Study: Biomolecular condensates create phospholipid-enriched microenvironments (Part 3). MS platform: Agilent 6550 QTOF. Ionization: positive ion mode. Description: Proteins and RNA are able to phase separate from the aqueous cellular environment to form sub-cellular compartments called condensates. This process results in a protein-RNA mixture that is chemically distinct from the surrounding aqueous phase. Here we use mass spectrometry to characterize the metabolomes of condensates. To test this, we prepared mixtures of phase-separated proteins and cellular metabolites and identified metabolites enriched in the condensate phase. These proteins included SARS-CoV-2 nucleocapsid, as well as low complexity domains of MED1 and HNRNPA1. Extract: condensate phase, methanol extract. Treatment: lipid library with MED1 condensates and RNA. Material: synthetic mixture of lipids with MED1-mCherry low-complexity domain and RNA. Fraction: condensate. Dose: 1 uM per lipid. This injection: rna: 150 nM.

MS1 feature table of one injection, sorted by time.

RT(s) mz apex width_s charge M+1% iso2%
1488 197.153 2.4e4 13 - - -
1491 195.098 1.1e4 11 - - -
1492 235.130 1.4e4 9 - - -
1499 317.082 2.1e4 61 - - -
1501 239.125 1.2e4 22 - - -
1502 259.196 1.0e4 14 - - -
1504 280.161 7.6e3 11 - - -
1505 328.110 6.9e3 20 - - -
1506 219.102 6.9e3 7 - - -
1509 287.234 9.1e3 47 - - -
1510 332.101 6.4e3 18 - - -
1510 249.145 6.4e3 20 - - -
1510 254.145 6.0e3 19 - - -
1510 163.108 4.9e3 19 - - -
1511 295.260 4.7e3 8 - - -
1512 204.111 2.0e4 118 - - -
1512 291.263 1.4e4 57 - - -
1512 313.194 1.3e4 53 - - -
1512 340.212 8.0e3 41 - - -
1512 173.088 5.8e3 4 - - -
1512 305.267 4.8e3 11 - - -
1513 289.246 8.6e3 24 - - -
1513 109.063 6.8e3 36 - - -
1514 259.199 1.3e4 20 - - -
1514 265.212 7.2e3 20 - - -
1514 297.226 5.7e3 9 - - -
1514 281.207 5.4e3 15 - - -
1514 274.219 4.2e3 9 - - -
1515 300.164 1.3e4 35 - - -
1515 213.110 7.1e3 23 - - -
1515 317.170 6.9e3 23 - - -
1515 316.162 6.3e3 11 - - -
1515 342.195 5.9e3 7 - - -
1515 217.118 4.8e3 10 - - -
1515 327.077 4.8e3 19 - - -
1516 239.161 2.9e4 66 - - -
1516 179.105 5.7e3 32 - - -
1516 99.042 5.3e3 18 - - -
1516 271.195 4.6e3 9 - - -
1516 210.154 4.3e3 28 - - -
1516 169.120 4.1e3 28 - - -
1517 331.186 1.6e4 43 - - -
1517 261.239 9.9e3 30 - - -
1517 127.074 8.6e3 51 - - -
1517 368.225 6.0e3 18 - - -
1517 81.029 5.5e3 23 - - -
1517 229.083 5.4e3 7 - - -
1517 197.115 4.6e3 11 - - -
1517 233.152 4.5e3 19 - - -
1517 121.060 4.4e3 11 - - -
1517 207.098 3.9e3 10 - - -
1517 256.261 3.8e3 25 - - -
1518 255.157 1.1e4 44 - - -
1518 316.158 7.8e3 7 - - -
1518 242.173 7.3e3 19 - - -
1518 322.292 4.6e3 29 - - -
1518 278.257 4.6e3 10 - - -
1518 285.133 3.8e3 7 - - -
1518 229.153 3.6e3 9 - - -
1518 267.264 3.5e3 13 - - -
1519 347.181 4.4e4 43 1 22 -
1519 209.078 1.5e4 40 - - -
1519 64.013 8.6e3 26 - - -
1519 223.123 8.3e3 19 - - -
1519 268.225 7.0e3 39 - - -
1519 227.127 6.9e3 33 - - -
1519 273.181 6.6e3 35 - - -
1519 243.164 4.9e3 12 - - -
1519 97.063 4.3e3 24 - - -
1519 271.221 3.8e3 10 - - -
1519 185.116 3.7e3 24 - - -
1520 327.209 1.7e4 30 - - -
1520 259.197 1.2e4 6 - - -
1520 267.193 9.5e3 31 - - -
1520 301.140 8.0e3 32 - - -
1520 170.089 6.7e3 18 - - -
1520 309.283 6.0e3 32 - - -
1520 275.163 5.9e3 20 - - -
1520 239.231 5.2e3 32 - - -
1520 270.171 4.9e3 23 - - -
1520 280.194 4.8e3 16 - - -
1520 207.136 4.3e3 12 - - -
1520 301.211 3.7e3 23 - - -
1520 324.188 3.2e3 18 - - -
1521 155.030 8.0e3 24 - - -
1521 269.207 6.9e3 38 - - -
1521 313.244 5.2e3 26 - - -
1521 367.990 4.5e3 19 - - -
1521 153.053 4.1e3 16 - - -
1521 274.198 4.0e3 13 - - -
1521 260.148 3.6e3 14 - - -
1521 350.162 3.0e3 8 - - -
1522 352.156 9.1e3 9 - - -
1522 334.169 8.4e3 33 - - -
1522 155.105 8.1e3 42 - - -
1522 104.990 6.9e3 25 - - -
1522 339.221 6.8e3 22 - - -
1522 255.191 5.5e3 19 - - -
1522 359.043 4.7e3 15 - - -
1522 257.073 4.3e3 22 - - -
1522 121.099 3.2e3 6 - - -
1522 125.095 3.1e3 6 - - -
1522 159.073 2.9e3 12 - - -
1522 355.255 2.6e3 18 - - -
1523 351.077 1.5e4 28 - - -
1523 337.060 1.5e4 24 - - -
1523 427.279 1.3e4 72 - - -
1523 193.121 6.9e3 37 - - -
1523 286.172 3.1e3 20 - - -
1523 381.175 2.9e3 11 - - -
1523 219.208 2.8e3 8 - - -
1524 259.200 1.2e4 7 - - -
1524 629.151 5.8e3 18 - - -
1524 643.167 4.0e3 16 - - -
1524 243.193 3.4e3 23 - - -
1524 242.215 3.2e3 9 - - -
1524 317.281 2.8e3 9 - - -
1524 665.149 2.6e3 9 - - -
1524 359.221 2.6e3 20 - - -
1525 223.124 7.0e3 22 - - -
1525 747.479 3.9e3 24 - - -
1525 323.296 3.0e3 18 - - -
1525 194.119 2.0e3 11 - - -
1526 379.181 3.2e4 21 1 18 -
1526 715.489 6.4e3 32 - - -
1526 301.174 4.9e3 35 - - -
1526 271.198 4.5e3 10 - - -
1526 415.244 4.0e3 24 - - -
1526 274.221 3.5e3 8 - - -
1526 356.240 3.4e3 8 - - -
1526 401.261 2.9e3 19 - - -
1526 188.095 2.5e3 10 - - -
1526 111.044 2.4e3 12 - - -
1527 155.032 5.8e3 14 - - -
1527 327.260 5.1e3 24 - - -
1527 401.207 4.8e3 9 - - -
1527 260.152 3.4e3 19 - - -
1527 228.160 2.3e3 6 - - -
1527 400.253 4.9e3 32 - - -
1527 271.224 3.9e3 12 - - -
1527 270.143 2.9e3 6 - - -
1527 180.108 2.7e3 14 - - -
1528 229.149 3.2e3 9 - - -
1528 323.245 3.1e3 7 - - -
1528 151.075 2.4e3 10 - - -
1528 200.168 2.1e3 10 - - -
1529 375.017 3.9e3 13 - - -
1529 305.269 3.3e3 12 - - -
1529 165.126 2.9e3 10 - - -
1529 357.272 2.7e3 16 - - -
1529 342.015 2.3e3 10 - - -
1530 242.217 2.9e3 16 - - -
1530 391.284 2.0e3 7 - - -
1531 259.198 1.0e4 9 - - -
1531 285.211 9.8e3 25 - - -
1531 191.104 9.5e3 53 - - -
1531 389.033 2.8e3 13 - - -
1532 42.031 3.5e3 22 - - -
1532 151.113 2.4e3 9 - - -
1532 395.312 2.1e3 12 - - -
1532 111.114 2.1e3 6 - - -
1532 254.175 2.1e3 12 - - -
1533 357.202 4.2e3 24 - - -
1533 257.207 3.6e3 7 - - -
1533 681.124 3.5e3 13 - - -
1533 667.108 3.2e3 14 - - -
1533 107.068 3.0e3 11 - - -
1533 91.054 2.9e3 9 - - -
1533 716.492 2.8e3 19 - - -
1533 317.244 2.4e3 12 - - -
1533 183.063 2.3e3 8 - - -
1534 385.130 4.7e3 27 - - -
1534 199.133 3.3e3 14 - - -
1534 341.276 3.2e3 22 - - -
1534 317.206 3.0e3 20 - - -
1534 351.014 2.0e3 8 - - -
1535 139.117 5.8e3 5 - - -
1535 177.127 4.9e3 26 - - -
1535 231.170 4.6e3 9 - - -
1535 319.162 2.8e3 9 - - -
1535 412.285 2.5e3 10 - - -
1535 233.114 2.4e3 19 - - -
1536 461.357 1.9e4 90 1 30 -
1536 353.035 1.7e4 20 1 14 -
1536 367.051 1.3e4 21 - - -
1536 117.112 1.1e4 19 - - -
1536 410.997 3.7e3 19 - - -
1536 129.061 3.2e3 16 - - -
1536 153.127 3.2e3 22 - - -
1536 299.260 3.0e3 16 - - -
1536 191.178 2.5e3 11 - - -
1537 367.256 1.4e4 73 1 36 -
1537 349.305 7.1e3 26 - - -
1537 297.223 5.2e3 24 - - -
1537 390.991 4.8e3 15 - - -
1537 270.174 4.8e3 7 - - -
1537 405.006 4.1e3 14 - - -
1537 187.132 3.5e3 19 - - -
1537 247.093 3.4e3 13 - - -
1537 313.277 2.8e3 15 - - -
1537 360.025 2.7e3 8 - - -
1537 324.272 2.7e3 14 - - -
1537 230.177 2.4e3 17 - - -
1538 337.212 1.4e4 34 - - -
1538 339.227 6.9e3 15 - - -
1538 189.087 6.1e3 15 - - -
1538 195.173 6.0e3 32 - - -
1538 299.231 4.7e3 18 - - -
1538 683.082 3.9e3 16 - - -
1538 246.170 3.9e3 17 - - -
1538 101.022 2.9e3 5 - - -
1538 250.112 2.9e3 13 - - -
1539 381.237 2.0e4 42 1 25 -
1539 207.133 5.4e3 9 - - -
1539 363.319 5.0e3 26 - - -
1539 215.162 4.9e3 24 - - -
1539 226.187 4.7e3 14 - - -
1539 697.097 4.1e3 13 - - -
1539 233.154 4.1e3 14 - - -
1539 177.056 3.6e3 12 - - -
1539 371.315 3.3e3 24 - - -
1539 721.038 3.1e3 6 - - -
1539 451.316 3.1e3 21 - - -
1539 228.202 3.1e3 5 - - -
1540 149.128 1.1e4 11 - - -
1540 119.087 8.7e3 56 - - -
1540 130.096 6.2e3 9 - - -
1540 347.293 4.3e3 14 - - -
1540 88.075 4.2e3 19 - - -
1540 425.299 4.1e3 28 - - -
1541 184.144 4.0e4 8 - - -
1541 383.025 3.0e4 6 - - -
1541 198.159 2.8e4 11 - - -
1541 136.939 2.8e4 4 - - -
1541 38.961 2.7e4 8 - - -
1541 206.140 2.0e4 5 - - -
1541 143.116 1.4e4 16 - - -
1541 129.101 1.1e4 14 - - -
1541 420.980 9.2e3 4 - - -
1541 242.283 8.2e3 9 - - -
1541 371.008 6.6e3 6 - - -
1541 212.174 5.9e3 7 - - -
1541 699.057 5.4e3 8 - - -
1541 387.096 5.4e3 4 - - -
1541 401.210 5.3e3 19 - - -
1541 737.014 4.2e3 4 - - -
1541 214.151 3.6e3 17 - - -
1542 88.111 4.0e4 5 - - -
1542 369.009 3.9e4 7 - - -
1542 178.122 3.3e4 3 - - -
1542 263.105 3.0e4 23 - - -
1542 192.137 2.9e4 3 - - -
1542 130.158 2.8e4 4 - - -
1542 176.139 2.4e4 21 - - -
1542 124.111 2.4e4 5 - - -
1542 347.164 1.8e4 4 - - -
1542 128.118 1.7e4 5 - - -
1542 122.097 1.5e4 25 - - -
1542 125.106 1.4e4 4 - - -
1542 295.127 1.4e4 10 - - -
1542 139.121 1.4e4 7 - - -
1542 406.965 1.3e4 4 - - -
1542 225.052 1.2e4 9 - - -
1542 97.074 1.1e4 4 - - -
1542 289.192 1.0e4 13 - - -
1542 261.160 9.9e3 9 - - -
1542 383.964 8.2e3 9 - - -
1542 126.102 8.1e3 3 - - -
1542 411.285 7.7e3 40 - - -
1542 136.111 7.2e3 3 - - -
1542 224.167 6.9e3 4 - - -
1542 119.118 6.6e3 6 - - -
1542 60.078 6.6e3 12 - - -
1542 196.143 5.5e3 13 - - -
1542 347.125 4.9e3 9 - - -
1542 397.267 4.9e3 24 - - -
1542 324.130 4.9e3 11 - - -
1542 128.080 4.8e3 6 - - -
1542 273.047 4.4e3 12 - - -
1542 150.127 4.3e3 5 - - -
1542 361.141 3.6e3 12 - - -
1542 244.189 3.5e3 25 - - -
1543 330.227 4.1e4 7 - - -
1543 350.269 2.6e4 5 - - -
1543 366.262 2.5e4 3 - - -
1543 324.218 2.5e4 12 - - -
1543 398.289 2.2e4 4 - - -
1543 354.263 2.1e4 9 - - -
1543 298.237 2.1e4 4 - - -
1543 100.086 1.5e4 7 - - -
1543 368.244 1.4e4 7 - - -
1543 260.186 1.0e4 10 - - -
1543 314.230 7.2e3 4 - - -
1543 290.195 5.0e3 11 - - -
1543 341.240 5.0e3 29 - - -
1543 387.252 3.8e3 22 - - -
1544 357.242 2.2e4 7 - - -
1544 358.254 1.5e4 4 - - -
1544 661.100 1.3e4 10 - - -
1544 675.115 8.5e3 11 - - -
1545 645.126 1.5e4 30 - - -
1545 659.141 1.0e4 11 - - -
1545 354.233 9.5e3 17 - - -
1545 167.143 7.0e3 9 - - -
1546 386.251 1.2e4 6 - - -
1547 327.202 3.0e4 6 - - -
1547 181.153 1.3e4 7 - - -
1547 229.083 1.2e4 10 - - -
1547 297.216 8.8e3 7 - - -
1547 159.099 7.6e3 14 - - -
1547 210.151 7.6e3 8 - - -
1547 280.251 7.3e3 6 - - -
1548 273.221 1.7e4 41 - - -
1548 247.206 1.6e4 39 - - -
1548 245.190 1.5e4 39 - - -
1548 386.256 1.3e4 40 - - -
1548 167.071 1.0e4 26 - - -
1548 314.198 9.2e3 11 - - -
1548 347.014 8.3e3 25 - - -
1548 317.058 8.1e3 21 - - -
1548 150.027 7.2e3 7 - - -
1548 187.135 6.7e3 14 - - -
1550 259.200 2.0e4 26 - - -
1550 283.267 1.5e4 36 - - -
1550 303.270 9.6e3 39 - - -
1550 342.199 8.5e3 9 - - -
1551 299.163 3.1e4 39 - - -
1551 347.183 2.9e4 36 - - -
1552 265.254 3.5e4 39 - - -
1552 342.228 3.0e4 38 - - -
1552 279.231 1.2e4 38 - - -
1552 261.186 1.1e4 36 - - -
1552 344.210 9.4e3 10 - - -
1552 335.149 9.0e3 9 - - -
1553 181.123 1.6e4 38 - - -
1553 207.103 8.1e3 18 - - -
1554 181.051 2.4e4 38 - - -
1554 280.164 1.6e4 39 - - -
1554 123.081 1.3e4 40 - - -
1554 251.129 1.2e4 38 - - -
1554 250.226 7.7e3 17 - - -
1557 333.168 2.8e4 36 - - -
1557 291.266 2.5e4 38 - - -
1557 267.195 2.1e4 38 - - -
1557 314.097 1.6e4 36 - - -
1557 271.206 1.1e4 17 - - -
1557 143.108 1.0e4 36 - - -
1557 327.080 9.9e3 18 - - -
1557 297.222 9.3e3 6 - - -
1557 207.139 8.8e3 23 - - -
1559 275.166 1.2e4 36 - - -
1559 253.246 1.2e4 38 - - -
1559 111.081 1.0e4 36 - - -
1559 229.180 9.5e3 22 - - -
1559 285.137 6.9e3 9 - - -
1560 199.097 1.1e4 37 - - -
1560 121.050 9.6e3 82 - - -
1560 243.171 8.9e3 5 - - -
1560 274.203 8.8e3 6 - - -
1561 219.104 2.0e4 31 - - -
1561 267.232 1.2e4 38 - - -
1561 197.118 9.1e3 18 - - -
1561 166.094 8.4e3 34 - - -
1562 162.100 3.5e4 39 - - -
1562 279.269 1.7e4 38 - - -
1563 204.115 3.5e4 36 - - -
1563 273.185 8.0e3 22 - - -
1564 643.167 7.0e3 11 - - -
1565 138.092 2.7e4 46 - - -
1565 303.201 2.2e4 39 - - -
1565 247.227 1.5e4 38 - - -
1565 291.231 1.4e4 10 - - -
1565 253.216 1.4e4 39 - - -
1565 179.143 1.1e4 42 - - -
1565 190.108 1.0e4 36 - - -
1565 205.121 9.1e3 36 - - -
1565 268.163 9.1e3 29 - - -
1567 247.131 2.7e4 38 - - -
1567 163.076 2.7e4 38 - - -
1567 203.141 2.6e4 39 - - -
1567 191.107 2.4e4 36 - - -
1567 187.097 2.3e4 39 - - -
1567 253.178 1.5e4 38 - - -
1567 261.222 1.3e4 39 - - -
1567 177.128 1.3e4 38 - - -
1567 249.148 1.2e4 39 - - -
1567 228.233 1.2e4 38 - - -
1567 247.095 1.2e4 36 - - -
1567 137.097 1.0e4 36 - - -
1567 181.086 9.5e3 38 - - -
1567 153.056 8.6e3 23 - - -
1568 296.218 4.0e4 39 - - -
1568 177.089 3.4e4 39 - - -
1568 328.213 3.3e4 38 - - -
1568 227.202 2.9e4 38 - - -
1568 323.186 2.7e4 38 - - -
1568 344.116 2.5e4 36 - - -
1568 255.159 2.4e4 39 - - -
1568 255.233 2.3e4 38 - - -
1568 213.186 2.3e4 39 - - -
